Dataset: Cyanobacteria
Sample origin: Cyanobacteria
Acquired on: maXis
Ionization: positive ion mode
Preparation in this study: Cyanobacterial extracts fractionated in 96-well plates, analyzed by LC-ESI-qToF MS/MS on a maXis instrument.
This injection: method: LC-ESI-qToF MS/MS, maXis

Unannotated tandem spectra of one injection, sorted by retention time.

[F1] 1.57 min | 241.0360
[116.963, 79] [117.910, 53] [134.938, 57] [134.975, 41] [159.001, 71] [162.972, 1000] [163.984, 71] [164.972, 80] [180.984, 334] [182.980, 62] [183.040, 74] [189.014, 66] [198.996, 133] [200.996, 69] [207.114, 92] [209.959, 73] [239.081, 54]

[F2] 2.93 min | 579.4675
[131.080, 206] [147.117, 246] [148.050, 214] [189.089, 214] [196.103, 218] [221.046, 206] [224.939, 210] [245.104, 282] [249.147, 331] [259.131, 234] [277.128, 230] [283.091, 222] [363.219, 319] [377.247, 226] [392.086, 218] [429.220, 230] [463.266, 335] [519.298, 218] [526.134, 210] [577.130, 306] [577.342, 1000] [577.403, 210]

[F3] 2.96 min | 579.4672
[121.100, 222] [161.056, 272] [181.091, 267] [217.123, 230] [249.142, 288] [263.120, 309] [329.172, 255] [362.670, 226] [363.175, 276] [363.213, 395] [364.112, 230] [364.218, 465] [395.201, 235] [410.056, 235] [443.415, 247] [447.274, 329] [448.133, 498] [463.262, 366] [484.117, 235] [564.213, 243] [565.642, 243] [577.334, 1000]

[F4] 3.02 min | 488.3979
[121.099, 815] [135.077, 800] [142.984, 892] [143.068, 938] [149.093, 1000] [161.081, 877] [194.054, 1000] [195.076, 953] [200.108, 831] [205.057, 800] [209.114, 907] [219.088, 831] [229.104, 846] [299.160, 861] [327.073, 831] [405.238, 815] [406.328, 800] [408.179, 861] [418.212, 892] [424.737, 846] [439.693, 861] [470.289, 861]

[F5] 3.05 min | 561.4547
[191.033, 773] [245.127, 701] [249.183, 917] [261.147, 588] [289.174, 557] [292.091, 845] [333.168, 691] [340.984, 588] [343.241, 557] [345.200, 711] [370.680, 660] [383.241, 732] [386.224, 629] [387.080, 577] [392.082, 557] [423.102, 577] [427.234, 670] [447.272, 1000] [448.285, 897] [545.295, 753] [545.345, 825] [559.326, 835]

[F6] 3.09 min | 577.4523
[113.058, 328] [177.086, 455] [179.991, 339] [187.068, 339] [235.135, 328] [245.109, 372] [277.140, 378] [319.188, 339] [329.170, 594] [359.181, 372] [363.210, 483] [411.205, 378] [413.229, 378] [428.206, 333] [443.246, 328] [445.253, 939] [447.275, 478] [461.236, 367] [463.268, 367] [489.284, 428] [547.328, 450] [575.314, 1000]

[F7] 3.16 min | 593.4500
[161.055, 251] [177.092, 262] [236.100, 319] [245.113, 878] [247.131, 276] [262.150, 287] [277.136, 305] [289.140, 269] [303.163, 348] [329.170, 459] [345.164, 480] [371.068, 251] [371.183, 251] [377.191, 247] [410.141, 290] [461.250, 677] [477.236, 290] [479.260, 254] [527.265, 269] [560.273, 276] [590.353, 272] [591.315, 1000]

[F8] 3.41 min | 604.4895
[172.008, 528] [193.087, 704] [217.059, 546] [227.105, 556] [233.049, 491] [245.116, 796] [259.127, 574] [268.152, 481] [275.162, 1000] [287.094, 546] [292.089, 481] [307.089, 528] [307.197, 593] [331.179, 509] [371.084, 611] [385.162, 519] [415.118, 481] [445.232, 519] [477.247, 731] [573.284, 583] [602.290, 611] [602.368, 556]

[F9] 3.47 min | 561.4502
[126.890, 100] [129.070, 93] [173.095, 117] [177.092, 109] [217.131, 98] [243.136, 150] [249.153, 95] [263.096, 95] [277.173, 131] [281.136, 97] [344.194, 102] [349.156, 95] [359.213, 150] [361.206, 141] [362.704, 102] [389.160, 107] [401.226, 97] [427.238, 128] [429.263, 155] [443.237, 159] [527.324, 95] [559.320, 1000]

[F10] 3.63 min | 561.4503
[108.103, 108] [145.063, 110] [175.107, 189] [221.120, 121] [231.105, 116] [232.143, 118] [259.133, 145] [277.152, 193] [289.171, 143] [319.184, 191] [329.170, 201] [343.182, 147] [346.164, 177] [362.195, 113] [374.238, 110] [414.230, 163] [425.232, 139] [427.237, 141] [429.255, 333] [509.284, 127] [529.316, 333] [559.322, 1000]

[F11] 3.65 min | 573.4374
[133.102, 394] [135.084, 460] [138.989, 387] [143.085, 394] [175.069, 562] [185.044, 431] [193.130, 438] [201.031, 847] [203.096, 409] [247.140, 438] [298.181, 438] [303.159, 957] [311.095, 511] [329.170, 1000] [331.099, 489] [361.201, 839] [411.218, 613] [425.237, 423] [443.177, 701] [443.239, 540] [445.251, 511] [545.295, 416]

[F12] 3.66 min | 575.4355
[185.037, 87] [192.102, 80] [203.105, 72] [229.062, 91] [229.113, 88] [245.105, 83] [259.127, 113] [259.172, 98] [303.149, 70] [320.187, 85] [329.169, 176] [331.096, 86] [343.181, 80] [385.189, 71] [411.213, 70] [413.228, 74] [443.185, 92] [444.270, 81] [445.246, 108] [461.244, 159] [471.217, 70] [573.324, 1000]

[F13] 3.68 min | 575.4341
[59.955, 159] [161.053, 179] [207.023, 166] [229.113, 172] [245.109, 172] [246.119, 221] [259.080, 170] [265.081, 183] [343.187, 271] [361.193, 231] [385.201, 149] [411.214, 149] [443.189, 194] [443.240, 229] [444.237, 170] [445.259, 234] [459.249, 236] [461.249, 203] [499.173, 155] [543.283, 262] [555.330, 153] [573.320, 1000]

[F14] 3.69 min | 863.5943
[125.092, 38] [157.095, 37] [163.078, 47] [167.066, 38] [177.987, 38] [230.129, 41] [238.006, 44] [257.090, 37] [314.142, 40] [331.146, 55] [396.279, 38] [401.224, 53] [416.208, 50] [433.218, 94] [434.215, 49] [436.241, 52] [437.193, 1000] [438.195, 265] [439.200, 50] [449.212, 471] [450.214, 191] [451.220, 43]

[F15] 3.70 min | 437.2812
[95.093, 264] [110.052, 211] [143.092, 277] [163.070, 256] [179.062, 464] [188.072, 236] [224.089, 224] [234.121, 277] [242.987, 301] [244.080, 232] [270.068, 252] [275.122, 338] [290.160, 313] [317.141, 219] [331.197, 277] [357.202, 285] [359.225, 325] [388.177, 313] [389.182, 321] [421.226, 219] [434.224, 329] [435.234, 1000]

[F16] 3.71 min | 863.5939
[155.089, 43] [168.071, 43] [199.069, 70] [215.068, 46] [219.096, 68] [285.151, 62] [300.164, 50] [377.166, 42] [386.164, 48] [403.167, 89] [415.210, 52] [415.219, 81] [434.219, 60] [435.235, 161] [437.190, 1000] [438.192, 201] [439.203, 79] [449.211, 574] [450.215, 186] [453.165, 73] [466.244, 42] [590.300, 42]

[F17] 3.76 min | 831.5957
[165.988, 62] [175.070, 63] [199.119, 61] [213.045, 64] [219.099, 62] [245.118, 149] [371.180, 167] [374.415, 63] [405.266, 56] [415.201, 81] [416.944, 61] [417.224, 620] [418.225, 110] [419.240, 121] [420.244, 88] [421.249, 96] [437.193, 1000] [437.256, 115] [437.806, 69] [438.193, 329] [439.191, 132] [449.223, 77]

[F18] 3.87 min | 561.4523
[147.078, 306] [174.066, 237] [186.141, 209] [203.146, 229] [301.193, 252] [313.172, 434] [327.192, 271] [329.204, 217] [345.199, 275] [346.202, 283] [359.215, 326] [363.207, 299] [374.241, 279] [375.213, 268] [389.230, 221] [413.231, 271] [429.257, 1000] [430.264, 237] [445.252, 364] [457.297, 225] [459.267, 209] [529.331, 310]

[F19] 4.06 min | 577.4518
[104.061, 372] [132.992, 351] [162.106, 351] [164.065, 358] [178.096, 372] [249.118, 426] [255.141, 351] [261.152, 507] [263.147, 378] [269.104, 392] [317.171, 459] [375.207, 378] [387.213, 628] [413.230, 696] [427.243, 473] [441.253, 385] [442.289, 365] [445.259, 676] [446.264, 358] [513.301, 750] [543.369, 358] [575.316, 1000]

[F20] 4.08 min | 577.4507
[188.061, 271] [190.094, 294] [236.973, 267] [261.145, 557] [262.152, 258] [281.104, 448] [288.921, 285] [313.177, 566] [315.195, 262] [329.166, 330] [331.190, 285] [343.189, 303] [345.201, 281] [361.195, 303] [375.216, 344] [387.217, 385] [413.226, 787] [445.250, 1000] [446.261, 416] [513.299, 330] [545.310, 584] [575.324, 824]

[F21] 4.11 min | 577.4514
[193.087, 210] [237.160, 199] [261.148, 187] [273.079, 222] [313.171, 205] [329.171, 199] [343.192, 245] [359.216, 190] [361.196, 447] [362.200, 207] [369.201, 262] [375.212, 283] [413.229, 628] [414.231, 216] [427.238, 467] [428.248, 182] [445.254, 1000] [446.263, 207] [513.277, 222] [527.328, 196] [546.325, 213] [575.319, 553]

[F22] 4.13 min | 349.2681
[95.048, 473] [115.075, 403] [116.059, 426] [147.078, 690] [161.142, 442] [175.068, 667] [177.088, 1000] [187.148, 403] [193.080, 465] [201.253, 419] [234.019, 403] [236.135, 651] [251.110, 403] [252.051, 504] [263.120, 605] [293.093, 395] [311.172, 481] [315.185, 489] [317.208, 426] [318.208, 465] [333.205, 512] [347.174, 706]

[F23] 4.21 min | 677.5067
[177.096, 120] [179.037, 112] [182.032, 112] [210.814, 96] [235.165, 98] [239.177, 104] [253.028, 100] [277.093, 98] [301.142, 96] [327.199, 96] [343.076, 104] [349.202, 159] [350.199, 132] [351.054, 1000] [352.058, 98] [353.051, 442] [356.257, 96] [369.065, 364] [371.072, 143] [403.098, 98] [512.214, 114] [515.315, 151]

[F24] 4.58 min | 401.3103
[178.096, 459] [179.063, 778] [180.073, 577] [193.082, 356] [218.124, 371] [219.098, 974] [220.104, 418] [229.119, 649] [229.151, 304] [241.113, 330] [246.123, 335] [259.129, 356] [273.142, 448] [277.141, 474] [313.173, 418] [314.184, 1000] [331.193, 423] [343.222, 448] [355.184, 670] [360.894, 320] [383.219, 484] [399.091, 454]

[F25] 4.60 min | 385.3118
[117.069, 362] [151.041, 316] [177.000, 349] [177.126, 526] [179.066, 349] [186.073, 322] [238.064, 335] [253.075, 322] [256.184, 316] [270.162, 342] [284.690, 329] [287.886, 401] [291.055, 355] [297.226, 322] [305.149, 329] [309.206, 901] [309.906, 316] [341.036, 342] [341.109, 454] [350.141, 493] [374.345, 349] [383.217, 1000]

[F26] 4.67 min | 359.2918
[103.050, 408] [121.061, 1000] [131.084, 560] [135.110, 408] [137.060, 424] [149.054, 448] [158.960, 704] [171.115, 616] [173.132, 712] [191.073, 480] [225.139, 408] [243.043, 416] [243.102, 464] [265.246, 440] [279.169, 416] [297.181, 528] [298.185, 680] [313.176, 736] [325.215, 576] [343.222, 584] [357.238, 424] [357.766, 464]

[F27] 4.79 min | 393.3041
[121.062, 72] [159.077, 47] [175.091, 47] [181.082, 47] [203.007, 55] [205.076, 57] [211.066, 72] [233.115, 64] [234.122, 64] [235.128, 1000] [235.173, 47] [236.131, 133] [263.088, 64] [273.142, 48] [279.070, 59] [289.171, 211] [296.101, 49] [297.080, 64] [329.162, 55] [331.152, 47] [357.201, 70] [391.205, 66]

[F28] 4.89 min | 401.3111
[177.087, 118] [178.097, 370] [179.066, 216] [195.097, 211] [218.126, 113] [219.097, 1000] [220.103, 126] [229.119, 508] [259.129, 243] [260.136, 132] [269.149, 210] [273.144, 123] [274.153, 602] [275.155, 129] [291.157, 105] [314.183, 274] [315.155, 228] [355.186, 798] [356.189, 160] [383.219, 463] [384.220, 170] [399.213, 138]

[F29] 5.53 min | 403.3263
[178.097, 121] [179.064, 126] [219.098, 1000] [221.112, 202] [229.117, 163] [231.131, 112] [234.115, 138] [247.171, 105] [259.128, 168] [273.140, 131] [274.151, 756] [275.155, 217] [286.165, 99] [291.158, 110] [304.161, 113] [305.162, 117] [315.153, 573] [316.157, 238] [317.154, 136] [384.224, 144] [387.245, 94] [401.229, 335]

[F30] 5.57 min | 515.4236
[156.066, 778] [185.043, 746] [208.097, 905] [214.957, 905] [226.122, 746] [236.093, 778] [257.093, 841] [269.048, 810] [289.126, 889] [296.149, 714] [307.057, 825] [317.080, 857] [317.211, 794] [329.933, 762] [339.091, 746] [381.222, 714] [403.068, 841] [416.041, 857] [417.272, 730] [419.000, 984] [436.993, 1000] [438.963, 794]
